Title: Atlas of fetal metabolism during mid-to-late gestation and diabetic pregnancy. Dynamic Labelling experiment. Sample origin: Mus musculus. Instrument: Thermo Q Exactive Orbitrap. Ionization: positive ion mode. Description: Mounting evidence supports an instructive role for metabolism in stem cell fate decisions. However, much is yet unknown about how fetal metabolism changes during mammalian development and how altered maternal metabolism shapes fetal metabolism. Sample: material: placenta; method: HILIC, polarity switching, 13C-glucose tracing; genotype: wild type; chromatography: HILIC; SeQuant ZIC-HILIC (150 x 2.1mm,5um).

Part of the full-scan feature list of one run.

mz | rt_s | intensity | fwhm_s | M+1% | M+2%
186.076 | 627 | 3.3e3 | 38 | - | -
81.045 | 627 | 3.1e3 | 38 | - | -
304.881 | 627 | 3.1e3 | 24 | - | -
225.184 | 627 | 2.6e3 | 24 | - | -
258.109 | 631 | 2.2e4 | 28 | - | -
212.074 | 631 | 6.0e3 | 40 | - | -
121.966 | 631 | 5.5e3 | 314 | - | -
141.066 | 634 | 3.3e3 | 34 | - | -
193.094 | 638 | 6.4e4 | 64 | 10 | -
205.129 | 638 | 5.0e4 | 14 | - | -
537.097 | 638 | 2.8e4 | 14 | 46 | -
209.068 | 638 | 2.7e4 | 58 | - | -
306.074 | 638 | 1.7e4 | 14 | - | -
328.056 | 638 | 1.5e4 | 14 | - | -
113.119 | 638 | 3.7e3 | 24 | - | -
183.138 | 638 | 3.2e3 | 24 | - | -
128.082 | 638 | 3.0e3 | 48 | - | -
258.979 | 641 | 6.8e4 | 17 | 19 | 17
483.990 | 641 | 5.1e4 | 17 | - | -
280.961 | 641 | 3.5e4 | 20 | 19 | 18
230.990 | 641 | 3.3e4 | 14 | - | -
252.971 | 641 | 2.3e4 | 14 | - | -
154.969 | 641 | 2.3e4 | 17 | 19 | -
210.061 | 641 | 2.3e4 | 14 | - | -
147.029 | 641 | 1.7e4 | 14 | - | -
289.980 | 641 | 1.6e4 | 17 | - | -
448.085 | 641 | 1.3e4 | 14 | - | -
472.987 | 641 | 1.3e4 | 14 | - | -
356.956 | 641 | 1.2e4 | 17 | - | -
320.954 | 641 | 1.2e4 | 17 | - | -
274.953 | 641 | 1.0e4 | 17 | - | -
378.938 | 641 | 9.0e3 | 17 | - | -
296.935 | 641 | 7.4e3 | 14 | - | -
386.925 | 641 | 7.4e3 | 17 | - | -
277.094 | 641 | 5.0e3 | 17 | - | -
400.920 | 641 | 4.8e3 | 14 | - | -
212.117 | 641 | 3.8e3 | 24 | - | -
271.226 | 641 | 3.1e3 | 44 | - | -
112.108 | 644 | 1.3e4 | 37 | - | -
124.112 | 644 | 4.0e3 | 228 | - | -
109.076 | 648 | 5.7e4 | 24 | - | -
341.002 | 648 | 2.9e4 | 17 | - | -
87.044 | 648 | 3.9e3 | 57 | - | -
199.096 | 648 | 3.2e3 | 68 | - | -
371.603 | 651 | 7.1e4 | 13 | 29 | -
322.992 | 651 | 6.0e4 | 17 | 20 | -
742.200 | 651 | 4.6e4 | 13 | - | -
328.074 | 651 | 3.1e4 | 17 | - | -
306.092 | 651 | 2.9e4 | 17 | - | -
362.984 | 651 | 2.4e4 | 20 | - | -
988.819 | 651 | 2.0e4 | 13 | - | -
326.002 | 651 | 1.6e4 | 17 | - | -
988.406 | 651 | 1.6e4 | 17 | - | -
988.466 | 651 | 1.5e4 | 23 | - | -
764.181 | 651 | 1.4e4 | 13 | - | -
329.012 | 651 | 1.4e4 | 17 | - | -
384.966 | 651 | 1.3e4 | 20 | - | -
148.060 | 651 | 1.3e4 | 17 | - | -
988.584 | 651 | 1.2e4 | 23 | - | -
934.050 | 651 | 8.2e3 | 20 | - | -
175.119 | 651 | 7.0e3 | 27 | - | -
266.966 | 654 | 4.9e4 | 20 | - | -
988.642 | 654 | 2.4e4 | 24 | - | -
988.700 | 654 | 2.1e4 | 20 | - | -
933.773 | 654 | 1.9e4 | 17 | - | -
933.717 | 654 | 1.7e4 | 20 | - | -
988.525 | 654 | 1.5e4 | 17 | - | -
186.160 | 654 | 1.4e4 | 27 | - | -
933.661 | 654 | 1.2e4 | 17 | - | -
269.976 | 654 | 1.0e4 | 17 | - | -
988.939 | 654 | 9.9e3 | 10 | - | -
988.347 | 654 | 9.1e3 | 13 | - | -
933.607 | 654 | 9.1e3 | 20 | - | -
933.996 | 654 | 8.4e3 | 20 | - | -
884.836 | 654 | 7.2e3 | 23 | - | -
168.989 | 654 | 7.1e3 | 20 | - | -
617.105 | 654 | 5.0e3 | 17 | - | -
87.056 | 654 | 4.3e3 | 162 | - | -
202.068 | 654 | 3.2e3 | 37 | - | -
152.070 | 654 | 2.8e3 | 23 | - | -
988.762 | 658 | 1.8e4 | 23 | - | -
288.948 | 658 | 1.7e4 | 23 | - | -
310.929 | 658 | 1.2e4 | 23 | - | -
113.109 | 658 | 7.7e3 | 174 | - | -
332.911 | 658 | 7.2e3 | 20 | - | -
354.893 | 658 | 5.0e3 | 23 | - | -
332.184 | 658 | 3.5e3 | 81 | - | -
933.829 | 661 | 1.3e4 | 17 | - | -
158.129 | 661 | 6.6e3 | 17 | - | -
226.904 | 664 | 2.6e4 | 114 | - | -
204.147 | 664 | 1.4e4 | 17 | - | -
284.888 | 664 | 6.5e3 | 27 | - | -
141.066 | 664 | 3.7e3 | 108 | - | -
183.138 | 664 | 3.3e3 | 87 | - | -
156.149 | 668 | 4.9e3 | 224 | - | -
246.921 | 668 | 4.3e3 | 111 | - | -
286.273 | 668 | 2.8e3 | 17 | - | -
138.066 | 668 | 2.6e3 | 20 | - | -
370.185 | 668 | 2.4e3 | 20 | - | -
332.868 | 671 | 7.0e3 | 114 | - | -
301.152 | 675 | 2.1e4 | 20 | - | -
444.269 | 675 | 7.2e3 | 24 | - | -
292.875 | 675 | 6.8e3 | 47 | - | -
163.107 | 675 | 4.8e3 | 24 | - | -
122.027 | 675 | 4.5e3 | 31 | - | -
140.037 | 675 | 4.2e3 | 20 | - | -
459.616 | 678 | 1.3e4 | 14 | - | -
250.038 | 678 | 1.0e4 | 20 | - | -
920.678 | 678 | 9.4e3 | 24 | - | -
155.079 | 678 | 8.9e3 | 27 | - | -
213.121 | 678 | 8.2e3 | 20 | - | -
920.535 | 678 | 7.8e3 | 24 | - | -
244.870 | 678 | 3.6e3 | 31 | - | -
292.035 | 678 | 3.5e3 | 34 | - | -
124.087 | 678 | 3.1e3 | 47 | - | -
144.043 | 678 | 2.9e3 | 24 | - | -
197.117 | 678 | 2.8e3 | 30 | - | -
115.087 | 681 | 3.9e4 | 27 | - | -
177.061 | 681 | 7.3e3 | 24 | - | -
920.390 | 681 | 5.0e3 | 30 | - | -
113.119 | 681 | 3.2e3 | 51 | - | -
249.184 | 681 | 3.0e3 | 40 | - | -
405.008 | 685 | 3.5e4 | 13 | - | -
279.685 | 685 | 1.8e4 | 27 | 40 | -
603.022 | 685 | 1.1e4 | 13 | - | -
499.079 | 685 | 1.0e4 | 13 | - | -
920.819 | 685 | 7.1e3 | 34 | - | -
70.066 | 685 | 4.1e3 | 17 | - | -
169.097 | 685 | 3.0e3 | 20 | - | -
141.102 | 685 | 2.9e3 | 71 | - | -
545.978 | 688 | 2.9e4 | 13 | - | -
567.960 | 688 | 1.9e4 | 13 | - | -
116.107 | 688 | 1.3e4 | 30 | - | -
589.942 | 688 | 1.2e4 | 13 | - | -
239.113 | 688 | 8.5e3 | 20 | - | -
611.923 | 688 | 6.2e3 | 13 | - | -
162.907 | 688 | 4.5e3 | 91 | - | -
156.042 | 688 | 3.6e3 | 44 | - | -
452.320 | 688 | 3.4e3 | 41 | - | -
145.133 | 692 | 8.0e3 | 27 | - | -
115.123 | 692 | 4.2e3 | 139 | - | -
341.002 | 695 | 1.1e4 | 23 | - | -
714.723 | 695 | 8.3e3 | 31 | - | -
88.022 | 695 | 3.6e3 | 24 | - | -
402.881 | 695 | 2.6e3 | 27 | - | -
144.927 | 698 | 7.4e4 | 169 | - | -
340.881 | 698 | 1.9e4 | 111 | - | -
288.227 | 698 | 1.0e4 | 17 | - | -
264.889 | 698 | 5.8e3 | 114 | - | -
346.880 | 698 | 3.6e3 | 107 | - | -
224.127 | 698 | 2.7e3 | 34 | - | -
105.070 | 698 | 2.6e3 | 24 | - | -
130.086 | 702 | 6.4e4 | 13 | 7 | -
266.896 | 702 | 1.3e4 | 114 | - | -
189.149 | 702 | 9.2e3 | 17 | - | -
290.883 | 702 | 8.2e3 | 117 | - | -
362.022 | 702 | 7.9e3 | 104 | - | -
175.144 | 702 | 6.9e3 | 20 | - | -
84.081 | 702 | 6.0e3 | 13 | - | -
242.878 | 702 | 5.2e3 | 111 | - | -
130.958 | 702 | 3.9e3 | 104 | - | -
128.948 | 702 | 2.9e3 | 87 | - | -
274.909 | 705 | 4.1e4 | 111 | - | -
190.157 | 705 | 1.3e4 | 17 | - | -
112.108 | 705 | 1.1e4 | 161 | - | -
144.138 | 705 | 1.0e4 | 24 | - | -
266.914 | 705 | 8.3e3 | 162 | - | -
233.149 | 705 | 6.8e3 | 17 | - | -
184.919 | 705 | 6.4e3 | 121 | - | -
146.925 | 705 | 5.7e3 | 162 | - | -
202.933 | 705 | 4.2e3 | 94 | - | -
99.081 | 705 | 3.6e3 | 97 | - | -
129.127 | 705 | 2.7e3 | 20 | - | -
380.873 | 708 | 9.2e3 | 70 | - | -
244.932 | 708 | 8.2e3 | 124 | - | -
357.988 | 708 | 7.0e3 | 114 | - | -
714.807 | 708 | 5.8e3 | 31 | - | -
318.899 | 708 | 4.5e3 | 87 | - | -
356.855 | 708 | 4.1e3 | 104 | - | -
116.098 | 708 | 3.4e3 | 17 | - | -
177.127 | 708 | 3.1e3 | 94 | - | -
121.028 | 708 | 3.0e3 | 64 | - | -
93.070 | 708 | 3.0e3 | 54 | - | -
278.902 | 708 | 2.8e3 | 67 | - | -
209.128 | 708 | 2.8e3 | 17 | - | -
218.936 | 708 | 2.8e3 | 77 | - | -
234.917 | 712 | 6.8e4 | 117 | - | -
184.889 | 712 | 1.2e4 | 111 | - | -
228.006 | 712 | 3.4e3 | 94 | - | -
209.154 | 712 | 3.1e3 | 77 | - | -
168.946 | 715 | 3.8e4 | 124 | - | -
224.881 | 715 | 7.9e3 | 60 | - | -
446.845 | 715 | 5.0e3 | 87 | - | -
88.112 | 719 | 2.1e4 | 27 | - | -
112.109 | 719 | 1.1e4 | 156 | - | -
317.996 | 719 | 7.0e3 | 117 | - | -
621.442 | 719 | 5.1e3 | 37 | - | -
304.899 | 719 | 4.9e3 | 114 | - | -
202.068 | 719 | 4.7e3 | 77 | - | -
422.864 | 719 | 4.4e3 | 77 | - | -
366.872 | 719 | 3.8e3 | 64 | - | -
423.960 | 719 | 3.4e3 | 60 | - | -
253.179 | 719 | 2.9e3 | 44 | - | -
162.076 | 719 | 2.9e3 | 30 | - | -
294.205 | 722 | 2.7e3 | 44 | - | -
509.194 | 725 | 9.6e3 | 20 | - | -
101.071 | 725 | 3.2e3 | 61 | - | -
208.934 | 725 | 3.1e3 | 67 | - | -
199.096 | 725 | 2.9e3 | 47 | - | -
487.212 | 729 | 2.9e4 | 23 | 18 | -
347.141 | 729 | 2.5e4 | 23 | 14 | -
316.187 | 729 | 4.8e3 | 67 | - | -
391.105 | 729 | 4.2e3 | 13 | - | -
400.855 | 729 | 3.9e3 | 70 | - | -
115.050 | 729 | 2.8e3 | 34 | - | -
194.137 | 729 | 2.7e3 | 24 | - | -
151.075 | 729 | 2.7e3 | 37 | - | -
325.159 | 732 | 7.6e4 | 23 | 12 | -
144.102 | 732 | 7.4e4 | 23 | 7 | -
369.123 | 732 | 9.8e3 | 23 | - | -
300.897 | 732 | 4.9e3 | 74 | - | -
257.967 | 732 | 4.4e3 | 101 | - | -
378.873 | 732 | 4.2e3 | 54 | - | -
290.852 | 732 | 3.6e3 | 37 | - | -
200.201 | 732 | 3.0e3 | 57 | - | -
120.056 | 732 | 2.9e3 | 47 | - | -
268.103 | 732 | 2.8e3 | 30 | - | -
444.845 | 732 | 2.7e3 | 20 | - | -
372.215 | 735 | 3.0e4 | 23 | 16 | -
183.110 | 735 | 2.4e4 | 20 | - | -
205.092 | 735 | 1.9e4 | 20 | - | -
98.097 | 735 | 1.2e4 | 43 | - | -
116.107 | 735 | 1.2e4 | 27 | - | -
245.084 | 735 | 7.2e3 | 16 | - | -
143.118 | 735 | 5.8e3 | 23 | - | -
204.922 | 735 | 5.5e3 | 117 | - | -
376.016 | 735 | 4.1e3 | 101 | - | -
402.014 | 735 | 3.7e3 | 87 | - | -
153.102 | 735 | 3.3e3 | 107 | - | -
304.881 | 735 | 3.0e3 | 67 | - | -
223.169 | 735 | 2.8e3 | 50 | - | -
124.087 | 735 | 2.3e3 | 23 | - | -
162.125 | 739 | 6.4e3 | 16 | - | -
375.936 | 739 | 4.0e3 | 47 | - | -
145.097 | 739 | 2.9e3 | 20 | - | -
262.143 | 739 | 2.4e3 | 23 | - | -
297.959 | 742 | 5.9e3 | 91 | - | -
362.896 | 742 | 4.5e3 | 87 | - | -
398.839 | 742 | 4.1e3 | 107 | - | -
344.891 | 742 | 3.9e3 | 104 | - | -
152.070 | 742 | 3.0e3 | 60 | - | -
382.876 | 742 | 3.0e3 | 20 | - | -
214.983 | 742 | 2.6e3 | 17 | - | -
230.916 | 745 | 4.6e3 | 104 | - | -
240.918 | 745 | 3.5e3 | 20 | - | -
76.076 | 745 | 3.0e3 | 13 | - | -
157.133 | 745 | 2.8e3 | 50 | - | -
138.091 | 745 | 2.7e3 | 70 | - | -
292.875 | 748 | 5.6e3 | 33 | - | -
101.071 | 748 | 3.4e3 | 20 | - | -
197.117 | 748 | 3.2e3 | 50 | - | -
271.226 | 748 | 2.5e3 | 20 | - | -
253.215 | 748 | 2.3e3 | 37 | - | -
103.087 | 752 | 5.6e3 | 37 | - | -
140.959 | 752 | 4.9e3 | 111 | - | -
438.840 | 752 | 4.0e3 | 74 | - | -
117.102 | 755 | 2.0e4 | 30 | - | -
374.902 | 755 | 1.7e4 | 77 | - | -
219.982 | 755 | 4.4e3 | 104 | - | -
360.863 | 755 | 4.0e3 | 57 | - | -
138.066 | 755 | 3.3e3 | 60 | - | -
664.783 | 758 | 1.9e4 | 33 | 65 | -
335.157 | 758 | 5.6e3 | 77 | - | -
194.098 | 758 | 4.8e3 | 80 | - | -
186.185 | 758 | 3.2e3 | 104 | - | -
304.065 | 762 | 8.0e4 | 13 | - | -
388.021 | 762 | 5.6e4 | 13 | - | -
286.055 | 762 | 3.2e4 | 13 | - | -
276.071 | 762 | 3.1e4 | 13 | - | -
410.003 | 762 | 2.8e4 | 13 | - | -
351.936 | 762 | 3.9e3 | 60 | - | -
206.152 | 765 | 4.5e4 | 23 | 24 | -
151.086 | 765 | 3.8e3 | 66 | - | -
156.980 | 765 | 3.1e3 | 53 | - | -
445.164 | 769 | 1.7e4 | 46 | - | -
202.647 | 769 | 7.2e3 | 17 | - | -
99.044 | 769 | 3.4e3 | 106 | - | -
95.061 | 772 | 6.6e4 | 355 | - | -
249.034 | 772 | 8.3e3 | 23 | - | -
353.006 | 772 | 4.7e3 | 16 | - | -
130.123 | 772 | 3.9e3 | 69 | - | -
113.119 | 772 | 3.6e3 | 26 | - | -
185.068 | 775 | 5.3e4 | 20 | - | -
207.050 | 775 | 4.2e4 | 23 | - | -
213.094 | 775 | 4.0e4 | 79 | - | -
184.090 | 775 | 3.7e4 | 23 | - | -
112.076 | 775 | 3.0e4 | 16 | - | -
311.034 | 775 | 2.8e4 | 23 | - | -
101.108 | 775 | 2.7e4 | 20 | - | -
479.122 | 775 | 1.9e4 | 16 | - | -
315.199 | 775 | 1.9e4 | 16 | - | -
417.122 | 775 | 1.7e4 | 16 | - | -
385.028 | 775 | 1.3e4 | 30 | - | -
567.242 | 775 | 1.3e4 | 16 | - | -
293.217 | 775 | 1.3e4 | 13 | - | -
603.231 | 775 | 1.3e4 | 13 | - | -
289.053 | 775 | 1.3e4 | 23 | - | -
337.181 | 775 | 1.3e4 | 16 | - | -
375.137 | 775 | 9.9e3 | 13 | - | -
229.073 | 775 | 9.8e3 | 23 | - | -
354.998 | 775 | 8.4e3 | 30 | - | -
424.145 | 775 | 7.8e3 | 23 | - | -
425.019 | 775 | 7.7e3 | 33 | - | -
285.068 | 775 | 7.6e3 | 26 | - | -
111.092 | 775 | 7.5e3 | 36 | - | -
234.185 | 775 | 7.4e3 | 608 | - | -
553.114 | 775 | 6.7e3 | 16 | - | -
85.065 | 775 | 6.2e3 | 20 | - | -
238.179 | 775 | 4.9e3 | 224 | - | -
396.167 | 775 | 4.1e3 | 20 | - | -
149.096 | 775 | 3.7e3 | 33 | - | -
72.045 | 775 | 3.4e3 | 43 | - | -
148.110 | 778 | 4.9e4 | 20 | - | -
402.163 | 778 | 4.5e4 | 23 | 18 | -
399.155 | 778 | 4.1e4 | 20 | - | -
423.181 | 778 | 2.5e4 | 23 | - | -
465.127 | 778 | 2.2e4 | 20 | - | -
189.081 | 778 | 1.3e4 | 16 | - | -
152.068 | 778 | 1.2e4 | 20 | - | -
307.050 | 778 | 1.2e4 | 26 | - | -
131.083 | 778 | 1.1e4 | 23 | - | -
363.045 | 778 | 1.1e4 | 26 | - | -
247.042 | 778 | 1.0e4 | 30 | - | -
505.119 | 778 | 1.0e4 | 23 | - | -
207.092 | 778 | 9.7e3 | 20 | - | -
413.163 | 778 | 8.6e3 | 13 | - | -
130.080 | 778 | 8.2e3 | 16 | - | -
212.128 | 778 | 7.1e3 | 69 | - | -
269.065 | 778 | 6.3e3 | 23 | - | -
313.014 | 778 | 5.8e3 | 13 | - | -
170.092 | 778 | 5.8e3 | 20 | - | -
212.062 | 778 | 5.6e3 | 145 | - | -
141.102 | 778 | 4.8e3 | 43 | - | -
183.138 | 778 | 4.5e3 | 63 | - | -
445.118 | 778 | 4.4e3 | 106 | - | -
133.101 | 778 | 4.3e3 | 281 | - | -
194.089 | 778 | 4.3e3 | 16 | - | -
160.967 | 778 | 4.0e3 | 33 | - | -
99.092 | 778 | 4.0e3 | 39 | - | -
232.040 | 778 | 3.5e3 | 43 | - | -
523.085 | 778 | 3.3e3 | 20 | - | -
240.170 | 778 | 3.2e3 | 29 | - | -
156.042 | 778 | 3.1e3 | 60 | - | -
297.040 | 782 | 3.2e4 | 30 | - | -
214.646 | 782 | 2.7e4 | 20 | 22 | -
502.996 | 782 | 8.9e3 | 26 | - | -
236.081 | 782 | 6.1e3 | 123 | - | -
273.068 | 782 | 5.5e3 | 16 | - | -
369.022 | 782 | 4.5e3 | 311 | - | -
292.035 | 782 | 4.4e3 | 43 | - | -
227.200 | 782 | 3.9e3 | 255 | - | -
128.071 | 785 | 2.3e4 | 62 | - | -
333.016 | 785 | 8.4e3 | 33 | - | -
709.932 | 785 | 6.8e3 | 36 | - | -
571.090 | 785 | 6.2e3 | 23 | - | -
394.991 | 785 | 4.4e3 | 33 | - | -
337.032 | 788 | 2.4e4 | 36 | - | -
403.004 | 788 | 1.4e4 | 39 | - | -
452.320 | 788 | 4.3e3 | 60 | - | -
215.076 | 791 | 8.0e3 | 245 | - | -
421.172 | 791 | 4.8e3 | 16 | - | -
101.071 | 791 | 3.8e3 | 43 | - | -
153.102 | 791 | 3.8e3 | 23 | - | -
195.138 | 791 | 3.3e3 | 30 | - | -
96.089 | 791 | 3.3e3 | 52 | - | -
207.972 | 795 | 3.3e3 | 16 | - | -
115.050 | 795 | 3.1e3 | 20 | - | -
194.098 | 795 | 3.0e3 | 13 | - | -
202.068 | 798 | 3.3e3 | 16 | - | -
185.128 | 801 | 1.6e4 | 26 | - | -
252.024 | 801 | 1.6e4 | 252 | - | -
369.248 | 801 | 1.2e4 | 29 | - | -
184.889 | 801 | 6.3e3 | 242 | - | -
202.933 | 801 | 3.1e3 | 26 | - | -
179.128 | 805 | 5.1e4 | 23 | 19 | -
357.249 | 805 | 4.0e4 | 26 | 21 | -
174.124 | 805 | 1.2e4 | 20 | - | -
175.146 | 805 | 4.5e3 | 23 | - | -
209.060 | 805 | 4.3e3 | 682 | - | -
204.922 | 805 | 3.9e3 | 33 | - | -
278.902 | 805 | 3.4e3 | 162 | - | -
130.958 | 805 | 2.9e3 | 33 | - | -
144.927 | 808 | 6.3e4 | 275 | - | -
175.090 | 808 | 9.6e3 | 79 | - | -
260.171 | 808 | 9.2e3 | 20 | - | -
131.129 | 808 | 4.8e3 | 13 | - | -
160.901 | 808 | 4.4e3 | 136 | - | -
129.127 | 808 | 4.2e3 | 52 | - | -
143.070 | 808 | 3.5e3 | 49 | - | -
120.056 | 808 | 3.1e3 | 49 | - | -
